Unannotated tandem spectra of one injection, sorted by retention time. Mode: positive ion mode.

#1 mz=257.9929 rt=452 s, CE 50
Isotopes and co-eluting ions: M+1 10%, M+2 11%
70.0651:100 71.0685:51 108.0498:27 179.1701:29

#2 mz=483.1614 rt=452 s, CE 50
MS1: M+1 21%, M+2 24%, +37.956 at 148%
76.3076:15 110.0715:29 228.4091:100 236.6006:15 291.7978:14 304.6403:15

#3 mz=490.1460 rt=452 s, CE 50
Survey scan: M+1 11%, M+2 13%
57.0192:13 134.2469:13 214.3405:14 228.3989:34 228.4300:67 263.0206:23 490.1454:100

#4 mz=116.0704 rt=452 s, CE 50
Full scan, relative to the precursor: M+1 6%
70.0650:100 116.0705:21

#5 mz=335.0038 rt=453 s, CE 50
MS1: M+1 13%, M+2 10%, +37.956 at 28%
56.6054:26 66.0897:25 139.6595:29 174.2053:30 205.9630:60 228.4226:100 239.5462:26 239.6968:28 247.5036:30 282.3962:34

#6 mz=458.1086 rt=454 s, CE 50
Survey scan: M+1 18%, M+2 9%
70.0648:33 86.0963:33 243.9183:100 337.9866:30 414.0826:52 458.1107:70

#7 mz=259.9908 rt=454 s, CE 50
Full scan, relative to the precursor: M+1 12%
84.0444:100 84.0809:37 85.0478:56 91.0752:16

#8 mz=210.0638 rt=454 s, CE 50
77.4898:100 78.7521:99 135.0292:92

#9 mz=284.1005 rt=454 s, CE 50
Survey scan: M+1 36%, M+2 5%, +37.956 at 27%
63.2800:45 87.1397:47 125.9068:53 228.3854:69 228.4008:76 228.4321:100

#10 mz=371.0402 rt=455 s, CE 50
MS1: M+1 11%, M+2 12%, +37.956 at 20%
84.0446:27 84.0808:100 86.0961:25 129.1025:72

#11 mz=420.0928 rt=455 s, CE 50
253.0500:48 285.2827:47 291.0506:100 368.0266:50 420.0935:59

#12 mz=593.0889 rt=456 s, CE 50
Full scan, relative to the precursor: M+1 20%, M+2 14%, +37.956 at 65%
64.5947:6 69.1473:6 84.5214:6 126.5289:5 146.5347:6 228.4175:100 421.5121:6

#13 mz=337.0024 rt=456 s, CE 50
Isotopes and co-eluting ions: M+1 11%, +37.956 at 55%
94.4508:29 180.7733:24 228.4150:100 228.4681:24 307.2344:27

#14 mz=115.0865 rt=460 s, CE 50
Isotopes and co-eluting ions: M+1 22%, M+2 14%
45.2587:1 70.0650:100 86.4056:1 96.2139:1 97.0755:1 115.0865:6

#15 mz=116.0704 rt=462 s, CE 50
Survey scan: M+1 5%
70.0650:100 116.0705:21

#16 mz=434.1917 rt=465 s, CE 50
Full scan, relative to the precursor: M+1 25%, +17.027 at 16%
70.0650:55 84.0808:100 102.0659:27 120.0815:63

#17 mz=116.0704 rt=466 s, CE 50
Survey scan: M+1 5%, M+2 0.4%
70.0650:100 116.0705:22

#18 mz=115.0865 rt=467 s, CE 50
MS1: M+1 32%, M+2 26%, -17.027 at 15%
51.0343:1 70.0650:100 97.0762:3 102.9541:1 115.0863:8

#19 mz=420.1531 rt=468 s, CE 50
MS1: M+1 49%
51.8572:11 57.1081:9 83.5239:9 93.5619:9 128.7500:10 159.3332:10 206.7344:10 214.9752:10 225.6590:9 228.3949:20 228.4254:100

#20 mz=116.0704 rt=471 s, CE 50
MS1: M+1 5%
70.0650:100 116.0705:21

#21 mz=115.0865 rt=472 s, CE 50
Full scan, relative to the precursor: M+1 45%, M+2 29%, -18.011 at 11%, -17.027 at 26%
70.0650:100 85.1176:1 92.8591:1 97.0762:2 115.0863:8

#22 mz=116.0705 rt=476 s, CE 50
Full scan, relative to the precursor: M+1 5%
70.0650:100 116.0705:23

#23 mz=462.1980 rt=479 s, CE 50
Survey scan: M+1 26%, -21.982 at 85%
70.0651:100 84.0809:47 198.0912:32 202.8097:37

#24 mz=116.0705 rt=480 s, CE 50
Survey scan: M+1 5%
70.0651:100 116.0706:21

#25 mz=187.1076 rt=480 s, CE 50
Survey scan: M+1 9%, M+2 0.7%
70.0651:100 187.1076:4

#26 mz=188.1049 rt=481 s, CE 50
70.0650:100 71.0683:81

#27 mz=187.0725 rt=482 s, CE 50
70.0650:100

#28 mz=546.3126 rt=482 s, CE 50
69.2388:22 84.3189:26 104.1072:24 119.5316:25 228.3834:49 228.4328:100 228.4940:25 286.8316:23

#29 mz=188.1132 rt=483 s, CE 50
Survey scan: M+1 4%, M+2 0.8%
70.0650:100 71.0683:79 188.1109:6

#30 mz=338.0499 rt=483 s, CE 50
55.0442:30 57.7449:36 69.6227:28 76.7796:32 81.4053:30 84.4743:32 97.2712:30 99.8749:31 102.7313:34 123.8759:30 134.2738:38 159.6631:31 228.4002:87 228.4327:100

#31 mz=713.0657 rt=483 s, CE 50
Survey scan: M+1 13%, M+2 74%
90.9395:100 178.8684:72 225.2455:71 530.5322:72

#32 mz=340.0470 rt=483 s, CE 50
70.0650:45 84.0808:40 110.0712:100 132.0781:43

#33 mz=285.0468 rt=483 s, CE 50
60.9729:51 84.0807:66 91.9021:44 140.1434:100 274.6935:52

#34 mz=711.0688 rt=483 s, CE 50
81.2081:13 106.1805:12 213.6343:12 228.4118:100 512.4850:15 644.1301:16

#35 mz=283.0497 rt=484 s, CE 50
54.4653:9 56.2797:10 56.8926:10 57.8476:11 78.7471:10 94.3172:10 154.1108:11 228.4223:100

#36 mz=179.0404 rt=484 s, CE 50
40.8152:78 91.8136:100 106.0374:75 123.0152:95

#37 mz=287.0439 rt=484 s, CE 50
54.1272:18 70.0648:25 81.4725:16 82.1376:15 83.7363:17 83.7673:15 96.5146:15 98.9120:18 154.8072:18 228.4166:100

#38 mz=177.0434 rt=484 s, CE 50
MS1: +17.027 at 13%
59.2276:93 62.5230:94 80.6810:100

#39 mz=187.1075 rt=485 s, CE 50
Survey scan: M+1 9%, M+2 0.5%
70.0650:100 187.1075:4

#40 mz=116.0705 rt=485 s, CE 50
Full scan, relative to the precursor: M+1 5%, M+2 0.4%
70.0651:100 116.0706:22

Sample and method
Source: Escherichia coli
Instrument: Thermo Orbitrap Exploris 240
Strain: clinical isolate
Time: 4 h
Material: culture supernatant
Dose: 4x MIC
Dataset: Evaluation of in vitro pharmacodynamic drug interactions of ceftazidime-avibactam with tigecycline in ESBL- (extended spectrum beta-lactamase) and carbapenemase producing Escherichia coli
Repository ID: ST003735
